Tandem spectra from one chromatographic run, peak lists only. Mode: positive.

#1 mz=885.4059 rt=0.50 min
119.089 2
190.174 1
248.982 1
385.305 1
439.761 1
477.574 1
653.476 5
767.315 4
807.342 3
885.405 100

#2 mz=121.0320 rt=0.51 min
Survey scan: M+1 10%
40.000 6
41.039 6
43.054 7
45.050 6
47.962 6
51.026 7
52.002 6
65.041 100
77.063 7
93.036 7

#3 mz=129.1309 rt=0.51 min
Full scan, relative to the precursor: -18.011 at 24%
41.037 100
42.018 25
43.017 25
44.051 25
54.034 25
55.058 50
65.041 25
66.030 25
69.070 50
83.053 25

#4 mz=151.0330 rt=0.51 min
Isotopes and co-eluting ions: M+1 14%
45.035 15
55.020 5
65.040 100
66.044 10
67.043 10
91.057 10
93.036 20
121.033 20
123.036 10
149.034 10

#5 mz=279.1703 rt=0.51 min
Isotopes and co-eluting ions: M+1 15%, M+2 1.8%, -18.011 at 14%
57.071 11
149.029 100

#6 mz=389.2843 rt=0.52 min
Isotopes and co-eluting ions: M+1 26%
57.072 4
69.072 31
71.087 6
111.118 3
149.029 100
167.041 6

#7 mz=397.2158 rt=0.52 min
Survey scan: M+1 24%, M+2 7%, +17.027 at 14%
67.055 6
69.034 14
95.086 6
107.090 7
119.090 100
133.068 8
135.087 7
149.027 22
295.209 51
325.226 14

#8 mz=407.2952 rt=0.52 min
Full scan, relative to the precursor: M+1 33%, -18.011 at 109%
57.070 6
69.072 11
71.088 8
111.120 7
149.027 100
167.039 3

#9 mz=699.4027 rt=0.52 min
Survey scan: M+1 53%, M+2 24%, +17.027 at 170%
57.071 6
69.070 11
71.086 4
119.090 28
149.029 100
167.039 4
699.411 4

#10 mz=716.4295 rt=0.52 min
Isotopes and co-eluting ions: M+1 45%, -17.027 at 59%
119.090 100
381.214 13
411.228 13
417.249 13
431.244 22
497.225 17
539.302 17
563.316 22
565.336 13
699.400 63

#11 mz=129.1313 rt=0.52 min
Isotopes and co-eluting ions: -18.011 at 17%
41.041 100
44.053 43
49.970 43
54.897 43
57.075 43
69.035 50
70.032 50
72.046 50
82.056 50
83.063 50

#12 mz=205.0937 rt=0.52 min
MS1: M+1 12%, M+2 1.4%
43.019 67
65.038 67
87.048 100
95.091 67
119.089 67
121.106 67
149.028 100
188.052 67
189.076 67
190.086 67

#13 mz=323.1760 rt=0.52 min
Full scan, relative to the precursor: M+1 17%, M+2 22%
41.023 20
55.055 40
69.068 40
85.100 40
95.091 40
109.105 60
111.046 40
123.124 40
137.095 40
163.112 100

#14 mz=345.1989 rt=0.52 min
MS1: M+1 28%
91.057 30
105.034 29
107.052 7
117.074 7
129.071 13
131.091 100
133.069 10
145.069 7
223.124 9
231.128 10

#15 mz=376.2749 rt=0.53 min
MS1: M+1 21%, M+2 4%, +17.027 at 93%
57.071 3
209.134 3
218.137 1
219.120 1
275.186 1
292.213 5
293.196 8
302.197 10
358.268 2
376.274 100

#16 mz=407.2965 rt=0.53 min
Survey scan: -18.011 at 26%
57.070 6
69.072 18
71.087 12
111.121 11
149.028 100
167.037 5
302.197 5
376.280 44

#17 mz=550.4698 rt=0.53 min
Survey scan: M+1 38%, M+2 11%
69.070 5
119.090 7
121.033 5
136.066 7
149.028 70
256.273 14
259.181 5
494.412 5
532.453 9
550.465 100

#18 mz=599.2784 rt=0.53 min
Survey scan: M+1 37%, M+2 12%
83.052 3
259.183 3
283.115 4
313.134 14
369.193 12
487.155 5
543.219 65
550.465 7
599.279 100

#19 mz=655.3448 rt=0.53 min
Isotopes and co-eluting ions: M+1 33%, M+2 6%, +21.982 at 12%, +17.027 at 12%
369.204 4
543.215 16
599.279 77
655.345 100

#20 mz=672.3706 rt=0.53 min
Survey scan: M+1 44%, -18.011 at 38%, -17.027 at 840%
543.209 7
599.276 45
655.345 100

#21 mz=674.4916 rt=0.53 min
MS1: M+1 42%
323.201 15
433.199 10
471.247 10
489.273 23
527.323 20
545.327 25
599.276 50
601.280 23
655.345 100
657.343 56

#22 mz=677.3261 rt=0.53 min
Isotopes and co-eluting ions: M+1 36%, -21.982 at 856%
338.363 1
339.361 1
340.364 1
409.184 1
621.269 1
657.354 2
675.238 1
677.325 100

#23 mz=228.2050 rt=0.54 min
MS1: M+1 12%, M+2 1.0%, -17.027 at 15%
55.056 25
67.057 76
69.073 18
79.056 11
81.073 64
83.087 20
91.056 8
93.072 9
95.089 100
109.105 33

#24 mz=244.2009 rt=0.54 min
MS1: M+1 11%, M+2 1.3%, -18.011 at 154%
55.056 100
67.055 40
69.070 80
79.056 33
81.072 76
83.089 81
93.072 37
95.089 59
97.103 61
107.087 38

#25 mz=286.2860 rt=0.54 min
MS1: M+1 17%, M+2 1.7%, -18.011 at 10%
57.071 35
69.072 15
71.087 39
83.086 11
85.102 14
86.061 100
100.078 23
104.074 22
268.275 87
286.288 26

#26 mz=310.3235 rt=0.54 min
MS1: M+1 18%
55.054 34
57.071 74
69.073 100
71.088 40
81.073 32
83.087 94
95.086 42
97.102 80
100.077 34
114.093 36

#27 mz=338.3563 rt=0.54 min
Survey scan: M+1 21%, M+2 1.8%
55.055 31
57.071 59
69.072 100
71.087 48
81.071 45
83.087 98
95.088 44
97.103 60
109.105 31
121.105 33

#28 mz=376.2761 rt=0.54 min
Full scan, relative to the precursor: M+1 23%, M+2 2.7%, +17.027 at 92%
57.071 2
209.134 2
275.186 1
292.215 3
293.196 5
302.197 9
358.260 1
376.274 100

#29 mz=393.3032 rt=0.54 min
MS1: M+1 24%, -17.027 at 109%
376.274 100

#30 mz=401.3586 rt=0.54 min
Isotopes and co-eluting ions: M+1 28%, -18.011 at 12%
376.274 100
383.340 4
401.356 10

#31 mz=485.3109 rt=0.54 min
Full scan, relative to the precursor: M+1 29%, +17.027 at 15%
91.056 5
119.089 4
133.105 100

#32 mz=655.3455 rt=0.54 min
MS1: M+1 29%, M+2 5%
133.107 11
313.127 2
369.195 4
543.215 14
599.279 66
655.345 100

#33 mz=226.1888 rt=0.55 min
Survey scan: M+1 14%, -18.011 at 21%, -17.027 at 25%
55.057 22
67.055 55
69.072 24
79.057 71
81.072 100
91.056 28
93.073 45
95.088 66
107.089 29
131.089 36

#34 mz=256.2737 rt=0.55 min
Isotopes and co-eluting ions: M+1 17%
41.039 7
43.055 21
57.070 24
69.070 10
71.087 10
74.061 15
88.078 50
102.093 28
116.111 8
256.273 100

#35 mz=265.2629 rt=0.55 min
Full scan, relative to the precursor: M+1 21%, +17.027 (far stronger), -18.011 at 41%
57.071 15
69.073 21
81.069 11
83.087 10
88.077 18
95.089 13
102.098 17
196.972 31
223.982 80
256.275 100

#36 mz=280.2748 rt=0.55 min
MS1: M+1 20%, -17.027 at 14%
55.055 41
67.057 67
69.072 100
81.072 88
83.087 56
93.072 30
95.088 84
97.103 37
109.105 42
133.105 20

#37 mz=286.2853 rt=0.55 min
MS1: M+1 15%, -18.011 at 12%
57.070 25
69.069 20
71.086 25
85.103 13
86.061 98
97.106 16
100.080 21
104.074 17
268.273 100
286.286 19

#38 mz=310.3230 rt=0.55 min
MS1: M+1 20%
55.054 34
57.072 51
67.054 29
69.072 100
71.089 42
83.087 78
95.088 49
97.103 76
100.078 31
109.102 43

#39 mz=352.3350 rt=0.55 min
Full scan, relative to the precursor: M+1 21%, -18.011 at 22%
67.055 41
69.072 24
71.086 22
81.073 66
83.086 32
95.086 100
97.102 22
109.102 51
123.117 26
135.120 17

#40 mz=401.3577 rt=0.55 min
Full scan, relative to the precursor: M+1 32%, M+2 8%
81.073 13
95.088 11
97.067 13
109.104 6
119.087 7
175.115 6
177.133 10
365.339 12
383.354 22
401.358 100

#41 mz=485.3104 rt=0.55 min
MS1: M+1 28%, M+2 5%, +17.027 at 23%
91.056 8
119.090 100
133.107 96

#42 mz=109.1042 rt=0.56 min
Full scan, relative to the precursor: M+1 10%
41.040 100
43.054 50
55.057 25
65.042 75
67.055 75
77.041 25
79.056 75
81.074 25
82.049 25
91.063 25

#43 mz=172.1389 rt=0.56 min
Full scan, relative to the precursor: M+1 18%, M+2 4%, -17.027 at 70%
41.039 6
55.056 25
67.055 100
69.073 5
81.072 15
83.087 5
91.059 7
93.072 4
95.086 6
109.102 18

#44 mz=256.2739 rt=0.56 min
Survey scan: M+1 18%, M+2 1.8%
41.039 8
43.056 17
57.071 30
71.086 13
74.062 10
83.086 11
88.077 45
102.093 27
116.109 12
256.273 100

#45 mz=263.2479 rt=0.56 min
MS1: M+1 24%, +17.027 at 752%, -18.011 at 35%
57.072 14
67.055 21
81.072 17
88.077 27
95.091 14
102.093 10
109.102 14
133.069 10
145.103 10
256.273 100

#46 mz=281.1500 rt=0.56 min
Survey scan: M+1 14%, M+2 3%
43.019 6
57.034 14
61.029 13
69.035 56
83.050 14
85.030 13
91.057 8
107.089 100
119.087 6
135.085 56

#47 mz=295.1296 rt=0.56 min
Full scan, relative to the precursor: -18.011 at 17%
69.037 11
79.057 4
83.052 4
85.030 5
97.029 7
99.048 5
105.075 7
107.089 23
133.069 100
135.085 11

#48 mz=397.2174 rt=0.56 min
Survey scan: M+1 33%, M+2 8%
105.074 12
119.089 100

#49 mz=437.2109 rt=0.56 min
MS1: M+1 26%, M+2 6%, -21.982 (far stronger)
107.089 1
119.089 15
135.085 5
281.144 1
303.131 5
377.281 1
437.212 100

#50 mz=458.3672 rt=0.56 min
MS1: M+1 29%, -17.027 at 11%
71.087 49
89.062 100
121.067 48
133.090 86
165.097 75
209.124 38
247.211 30
291.246 41
315.194 90
437.209 41

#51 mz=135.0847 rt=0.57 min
65.040 30
77.042 5
79.057 6
91.056 100
92.064 8
103.058 5
105.074 16
107.089 6
119.059 5

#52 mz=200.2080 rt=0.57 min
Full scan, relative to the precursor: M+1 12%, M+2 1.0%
41.040 42
43.055 80
55.055 9
57.071 100
71.086 15
74.062 18
88.077 74
102.092 44
116.111 12
200.206 42

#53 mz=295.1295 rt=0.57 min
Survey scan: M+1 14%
69.034 7
81.036 3
85.032 6
97.030 7
105.071 8
107.089 15
133.068 100
135.084 7

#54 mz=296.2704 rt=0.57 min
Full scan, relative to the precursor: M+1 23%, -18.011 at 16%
57.071 42
67.057 55
81.072 100
93.070 30
95.088 89
109.105 60
121.105 35
133.069 72
134.070 90
161.138 34

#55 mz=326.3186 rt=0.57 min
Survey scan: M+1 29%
44.051 23
62.062 100
69.070 12
81.072 13
83.087 10
95.086 11
97.103 8
109.101 10
308.308 13
309.294 8

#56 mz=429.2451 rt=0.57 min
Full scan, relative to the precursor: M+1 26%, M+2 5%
105.074 5
119.089 28
133.105 100

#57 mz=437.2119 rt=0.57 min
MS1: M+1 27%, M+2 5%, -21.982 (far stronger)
107.089 2
119.090 58
129.057 2
135.085 20
437.212 100

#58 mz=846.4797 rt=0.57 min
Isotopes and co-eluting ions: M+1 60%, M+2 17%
119.089 11
281.151 3
415.230 100
432.254 7
437.212 3

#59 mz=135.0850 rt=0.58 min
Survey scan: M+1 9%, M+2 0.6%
65.041 28
77.044 3
79.059 7
91.059 100
92.063 4
105.074 25
107.090 7

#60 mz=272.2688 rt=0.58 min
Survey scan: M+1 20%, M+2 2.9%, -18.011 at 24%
43.055 4
57.070 7
70.067 7
71.087 4
86.061 26
100.078 39
118.091 4
212.245 5
254.258 100
272.270 12

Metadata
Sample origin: Homo sapiens
Acquired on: ABI Sciex 6600 TripleTOF
Material: breast cancer cells
Strain: MCF-7
Genotype: YEATS6 knockdown
Run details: sample source: MCF-7 cell
Title: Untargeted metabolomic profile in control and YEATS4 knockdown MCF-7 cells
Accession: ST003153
